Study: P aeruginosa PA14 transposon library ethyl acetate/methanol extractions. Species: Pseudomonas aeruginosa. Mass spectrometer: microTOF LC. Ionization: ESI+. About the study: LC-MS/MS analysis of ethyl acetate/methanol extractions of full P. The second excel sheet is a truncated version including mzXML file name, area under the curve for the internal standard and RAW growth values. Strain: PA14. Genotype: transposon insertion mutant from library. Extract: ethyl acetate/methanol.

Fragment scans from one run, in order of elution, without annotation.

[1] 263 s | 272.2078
**MAJOR** 159.068 160.072 172.076 184.076 185.082 186.088 270.185
**MINOR** 130.067 158.060 162.055 168.080 173.080 175.063 198.091 199.095 200.103

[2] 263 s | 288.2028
**MAJOR** 158.059 159.068 160.074 162.055 172.075 175.062 184.076 186.090 198.091 286.180
**MINOR** 156.080 173.081 176.070 183.068 185.080 188.071 199.095 212.104

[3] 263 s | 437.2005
**MAJOR** 242.006 437.194
**MINOR** 123.123 235.985 296.193 302.169 303.122 310.030 314.107 392.862

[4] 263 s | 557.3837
**MAJOR** 270.185 271.183 272.200 273.204 284.205 286.175 287.189 288.196
**MINOR** 156.040 158.057 159.066 274.206 285.199 289.197 299.868 300.192 371.850 515.126

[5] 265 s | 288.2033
**MAJOR** 158.060 159.068 160.072 162.055 172.076 175.064 184.076 186.090 198.091 286.180
**MINOR** 173.081 176.067 183.065 185.077 199.092 200.106 214.120 270.183

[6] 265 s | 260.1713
**MAJOR** 146.060 147.068 175.063 176.067 186.056 188.070
**MINOR** 104.047 159.066 162.054 174.053 187.064 189.075 202.084 258.148

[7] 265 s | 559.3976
**MAJOR** 270.185 271.186 272.201 273.201 286.185 288.194
**MINOR** 175.084 185.083 274.190 284.206 287.187 289.204 298.230 300.207 376.895 396.027 441.105 456.730

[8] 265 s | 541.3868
**MAJOR** 270.185 271.188 272.200 273.203
**MINOR** 185.085 186.090 270.094 286.174 288.191 401.143 404.476 503.203

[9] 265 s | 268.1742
**MAJOR** 159.068 168.080 172.076 184.076 185.083 186.091
**MINOR** 158.062 160.076 173.083 198.092 199.096

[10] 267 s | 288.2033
**MAJOR** 158.060 159.069 160.073 162.056 172.076 175.063 184.075 186.091 198.092 286.180
**MINOR** 144.046 173.081 176.070 183.068 185.080 187.092 214.121 270.186

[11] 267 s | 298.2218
**MAJOR** 143.066 158.057 159.069 160.077 172.077 173.086 175.059 183.063 184.072 185.083 186.090 188.072 196.081 198.090 210.091 211.096 212.105 296.196

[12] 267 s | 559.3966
**MAJOR** 270.186 271.188 272.200 273.207 286.180 288.196 289.198
**MINOR** 162.061 185.074 200.109 287.185 298.205 300.197 314.921 345.776 375.832 426.819 478.381

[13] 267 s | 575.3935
**MAJOR** 286.176 287.183 288.195 289.197
**MINOR** 162.057 175.054 198.085 214.123 267.191 290.201 311.065 330.191 352.134 365.073 389.157 571.278

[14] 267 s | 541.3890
**MAJOR** 270.184 271.185 272.199 273.198
**MINOR** 150.963 158.110 159.063 160.063 172.073 185.083 214.114 263.091 264.198 273.004 284.190 286.183 361.719 382.995

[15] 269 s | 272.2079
**MAJOR** 159.069 160.071 168.080 172.075 173.080 184.076 185.083 186.089 270.185
**MINOR** 120.046 130.067 158.059 175.063 187.094 198.090 199.099

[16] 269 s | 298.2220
**MAJOR** 158.057 159.067 162.053 172.077 173.085 186.090
**MINOR** 116.056 146.062 160.069 184.077 188.065 198.093 200.105 202.102 210.094 212.104 244.133 296.198

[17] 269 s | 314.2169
**MAJOR** 135.099 158.059 159.070 160.066 162.053 172.076 173.081 175.067 184.074 185.083 188.074 196.072 215.085 225.108 236.867 239.129 296.238 298.207

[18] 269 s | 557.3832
**MAJOR** 270.185 271.190 272.199 273.209 284.206 286.178 287.186 288.194
**MINOR** 160.071 174.057 176.073 289.200 290.865 298.208 299.221 485.293 488.331 541.407

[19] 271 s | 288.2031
**MAJOR** 158.060 159.070 160.074 162.056 172.076 175.064 183.068 184.076 185.082 186.090 198.092 212.106 286.181
**MINOR** 146.060 176.069 199.096 240.138 270.182

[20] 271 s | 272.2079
**MAJOR** 159.069 160.073 168.081 172.076 173.081 175.064 184.077 185.083 186.089 270.186
**MINOR** 130.064 158.060 188.073 198.090

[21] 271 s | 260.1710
**MAJOR** 146.060 147.068 175.064 186.059 188.070
**MINOR** 104.051 159.069 162.056 176.068 177.070 187.059 189.080 200.071 252.946 258.149

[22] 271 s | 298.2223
**MAJOR** 159.069 160.074 162.054 172.076 173.083 186.095 198.087 296.201
**MINOR** 146.063 158.060 174.084 183.071 185.083 188.070 194.914 211.093 212.107 254.154

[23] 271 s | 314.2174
**MAJOR** 158.062 159.069 160.073 162.056 172.074 173.085 174.057 175.063 183.069 184.078 186.093 188.072 189.076 198.083 210.092 212.105 296.211 312.207

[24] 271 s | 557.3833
**MAJOR** 270.186 271.191 272.201 273.212 286.181 287.186 288.197
**MINOR** 168.039 184.070 186.098 257.160 274.186 284.204 289.194 298.214 300.201 353.129 367.331

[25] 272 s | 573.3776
**MAJOR** 286.181 287.188 288.195
**MINOR** 132.042 170.053 183.232 186.065 198.089 200.101 226.124 284.195 285.219 289.195 290.207 299.223 314.216 448.244 484.762

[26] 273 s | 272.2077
**MAJOR** 159.070 160.074 168.082 172.077 173.082 184.077 185.083 186.089 270.187
**MINOR** 130.066 158.062 175.064 187.094 198.092 199.096

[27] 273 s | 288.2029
**MAJOR** 158.062 159.069 160.075 162.056 172.076 175.064 183.069 184.076 185.083 186.088 198.092 286.182
**MINOR** 173.083 176.068 188.071 199.095 240.139 270.186

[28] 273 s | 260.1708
**MAJOR** 146.061 147.069 175.064 186.057 188.071
**MINOR** 130.072 133.052 159.066 162.062 172.079 174.057 176.068 187.059 189.079 200.099 202.091 258.152

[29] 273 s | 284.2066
**MAJOR** 130.067 158.060 159.070 160.075 162.055 172.078 175.064 183.071 184.077 185.085 186.064 188.072 198.092 199.098 212.107 226.123
**MINOR** 146.060 156.080

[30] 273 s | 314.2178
**MAJOR** 144.045 158.062 159.068 160.072 162.056 172.077 175.064 176.072 184.076 185.084 186.090 188.072 196.076 198.092 202.091 212.105 216.100 296.198

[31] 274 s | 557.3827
**MAJOR** 270.185 271.184 272.201 273.201 284.202 286.182 288.197 289.198
**MINOR** 140.955 162.054 285.214 287.187 295.187 296.200 298.215 328.837 364.113 431.363

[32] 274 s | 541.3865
**MAJOR** 270.187 271.191 272.202 273.205

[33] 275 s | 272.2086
**MAJOR** 159.070 160.073 168.082 172.077 173.081 184.077 185.083 186.090 270.187
**MINOR** 130.066 145.050 158.061 198.092

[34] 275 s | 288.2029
**MAJOR** 158.059 159.069 160.073 162.055 172.076 175.063 184.076 186.090 188.070 286.183
**MINOR** 146.063 173.085 176.069 187.095 198.091 199.099 200.104 270.186

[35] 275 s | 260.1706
**MAJOR** 146.062 147.070 175.065 176.068 186.058 188.073 258.149
**MINOR** 119.072 142.064 148.074 159.070 160.072 162.057 177.073 187.057 189.078 200.073 202.089

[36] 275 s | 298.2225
**MAJOR** 159.069 172.076 298.218
**MINOR** 146.054 158.059 160.076 162.057 173.081 175.068 183.071 184.076 186.085 198.089 199.101 210.090 212.105 224.106 296.199

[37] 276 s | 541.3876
**MAJOR** 270.185 271.189 272.202 273.207

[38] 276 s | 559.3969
**MAJOR** 270.187 271.190 272.202 273.206 288.195
**MINOR** 159.073 162.057 168.089 173.080 183.146 286.174 287.192 289.201 292.164 298.216 300.190 513.250

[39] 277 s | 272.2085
**MAJOR** 159.070 160.073 172.076 173.081 184.076 185.082 186.090 270.186
**MINOR** 130.065 146.059 158.060 168.081 175.063 198.091

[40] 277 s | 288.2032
**MAJOR** 159.069 160.071 162.056 172.075 175.064 186.091
**MINOR** 144.045 158.060 173.080 176.070 187.094 188.071 200.107 214.122 228.138 242.154 270.185 286.184

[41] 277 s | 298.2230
**MAJOR** 159.068 172.076 173.082 198.092 296.201
**MINOR** 130.063 158.060 160.075 183.070 184.076 185.083 186.089 196.074 199.099 200.106 210.093 211.095 214.119

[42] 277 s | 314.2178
**MAJOR** 158.061 159.068 162.054 172.075 173.084 174.057 175.061 176.074 184.075 185.080 186.091 188.071 196.077 198.089 202.089 212.106 216.102 296.201

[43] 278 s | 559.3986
**MAJOR** 270.186 271.187 272.201 273.206 288.197 289.200
**MINOR** 185.083 186.090 194.860 256.128 274.204 287.224 290.207 298.220 300.236 313.193 372.110 503.934

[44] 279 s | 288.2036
**MAJOR** 158.061 159.070 160.072 162.056 172.077 175.064 186.092
**MINOR** 130.067 144.046 147.069 173.081 176.070 187.095 188.071 200.106 214.122 270.186 286.185

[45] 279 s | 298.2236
**MAJOR** 159.069 160.075 172.076 173.082 186.092 296.200
**MINOR** 145.056 146.061 158.062 184.076 185.086 198.093 200.108 210.093 211.096 212.104 214.122 228.143

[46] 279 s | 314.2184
**MAJOR** 158.063 159.069 160.076 162.055 172.076 173.081 174.057 175.063 176.071 183.069 184.076 185.080 188.071 198.093 200.105 212.107 216.105 296.203

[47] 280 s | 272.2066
**MAJOR** 159.068 160.070 172.077 175.061 184.077 185.082 270.186
**MINOR** 146.061 147.069 158.059 168.078 170.061 173.081 186.089 188.074 198.091 200.073 214.124

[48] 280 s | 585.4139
**MAJOR** 288.196 298.215 299.219
**MINOR** 234.969 270.183 272.196 286.189 289.208 290.203 296.197 297.204 314.205 315.205

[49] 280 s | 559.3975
**MAJOR** 270.186 272.201 288.196 289.199 298.213
**MINOR** 172.071 245.110 269.258 271.183 273.193 274.175 299.213 300.208 312.202 360.170 366.952 426.109 511.187

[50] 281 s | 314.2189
**MAJOR** 158.060 159.068 160.076 162.056 172.076 173.083 175.064 176.072 183.070 184.076 186.090 188.071 198.094 212.106 216.102 296.200
**MINOR** 185.085 196.075

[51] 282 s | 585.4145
**MAJOR** 288.194 289.198 298.216 299.218 314.214
**MINOR** 101.892 259.178 270.180 271.208 272.211 290.212 296.202 297.205 300.197 315.215 421.085 510.338 541.425

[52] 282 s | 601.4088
**MAJOR** 288.197 289.197 314.214 315.218
**MINOR** 69.065 132.042 159.066 162.054 172.088 174.058 282.181 286.182 298.224 312.202 314.389 316.216 362.157 508.726

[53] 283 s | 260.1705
**MAJOR** 147.067 175.063 188.069
**MINOR** 118.070 130.066 133.051 146.062 148.072 174.057 176.069 186.055 187.060 189.079 202.080 216.106 258.156

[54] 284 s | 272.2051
**MAJOR** 158.056 159.069 160.071 172.076 173.077 175.063 184.076 185.084 186.064 270.185
**MINOR** 130.072 145.055 147.066 154.065 187.054 189.076 198.089 214.124

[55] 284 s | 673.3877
**MAJOR** 161.025 194.132 211.130 315.101 333.066 335.099 381.261 382.264 467.213 503.246 504.245 527.319 528.318 673.378
**MINOR** 259.045 288.923 313.127 391.085

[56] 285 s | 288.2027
**MAJOR** 146.061 147.069 159.068 162.057 175.063 176.067 186.059 188.071 286.182
**MINOR** 158.060 160.070 172.074 173.081 174.055 187.065 189.077 202.087 203.087

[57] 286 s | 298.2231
**MAJOR** 159.068 160.073 172.076 173.083 296.201
**MINOR** 158.059 174.079 183.071 184.076 185.082 186.093 197.082 198.091 200.104 210.090 211.100 224.106 225.109

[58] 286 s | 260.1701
**MAJOR** 147.067 175.063 176.066 186.058 188.074 258.154
**MINOR** 130.064 131.073 146.059 148.074 159.058 162.056 172.071 174.064 177.082 189.079 190.077 202.093

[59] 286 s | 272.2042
**MAJOR** 159.067 172.076 175.061 184.077 185.084 270.185 272.200
**MINOR** 146.061 158.054 160.073 168.081 173.076 174.056 176.065 188.079 189.072 198.090 199.101

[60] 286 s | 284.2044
**MAJOR** 146.059 159.069 172.077 175.064 184.076 185.084 186.055 188.074 198.092 200.073 202.079
**MINOR** 147.071 162.056 168.081 174.052 183.069 187.069 260.133

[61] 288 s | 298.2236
**MAJOR** 159.069 160.073 172.077 173.082 296.202
**MINOR** 130.066 145.053 146.062 158.060 183.072 184.076 185.084 186.092 198.093 199.101 200.106 210.091 214.122

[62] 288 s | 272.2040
**MAJOR** 158.063 159.068 160.075 168.081 172.077 173.081 175.068 184.076 185.084 186.062 188.075 270.188
**MINOR** 104.052 116.050 146.058 187.092 200.110 228.102

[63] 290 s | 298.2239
**MAJOR** 159.069 160.074 172.077 173.082
**MINOR** 145.054 146.060 158.060 162.056 183.069 184.076 185.084 186.091 187.098 198.090 199.101 200.106 210.095 296.200

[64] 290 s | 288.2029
**MAJOR** 146.062 147.068 175.063 176.067 186.055 188.071 286.186
**MINOR** 130.065 159.068 172.076 174.058 189.076 202.087

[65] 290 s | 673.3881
**MAJOR** 197.038 207.021 211.122 286.185 315.109 316.105 318.097 333.109 360.158 371.054 381.263 382.267 383.278 423.298 499.410 503.248 527.317 538.225

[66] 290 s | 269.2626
**MAJOR** 98.087 130.065 159.069 160.068 168.081 170.062 172.076 173.084 182.087 184.078 185.081 186.087

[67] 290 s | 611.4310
**MAJOR** 298.217 299.225 314.213
**MINOR** 149.020 159.001 162.062 224.096 287.192 296.206 300.222 315.212 326.232 354.195 387.212 391.160 548.223 550.300 609.256

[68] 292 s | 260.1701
**MAJOR** 175.064 260.166
**MINOR** 129.042 146.062 147.068 148.072 159.067 174.058 176.067 186.055 187.065 188.070 189.076 200.064 201.111 202.096 216.104 258.161

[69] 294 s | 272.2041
**MAJOR** 159.067 160.069 172.075 173.084 175.063 184.077 185.086 186.089 270.184
**MINOR** 132.042 146.052 161.049 168.077 177.090 187.092 188.059 200.073 202.089

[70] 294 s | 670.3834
**MAJOR** 169.049 171.135 211.131 227.006 288.196 315.105 317.127 333.109 357.194 381.262 391.154 409.177 503.248 519.209 527.319 566.127
**MINOR** 281.100 313.137

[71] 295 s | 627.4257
**MAJOR** 314.208 315.214 316.217
**MINOR** 160.064 161.081 162.062 185.075 203.851 253.159 288.187 296.195 310.178 312.228 313.230 328.220 337.202 375.944 625.404

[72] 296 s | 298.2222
**MAJOR** 159.068 172.076 173.081 184.075 185.084 296.201
**MINOR** 145.055 160.068 168.079 177.043 186.093 188.068 198.090 199.104 201.110 210.091 211.113 228.141

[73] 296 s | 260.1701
**MAJOR** 147.068 175.063 176.068 186.055 188.071 189.078
**MINOR** 104.052 118.070 129.056 133.055 146.061 158.056 159.069 162.062 174.984 202.103 207.112 258.156

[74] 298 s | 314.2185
**MAJOR** 146.060 147.066 158.059 159.068 160.073 162.054 172.078 174.056 175.062 176.067 184.076 186.089 188.070 189.077 196.074 198.091 216.106 312.229
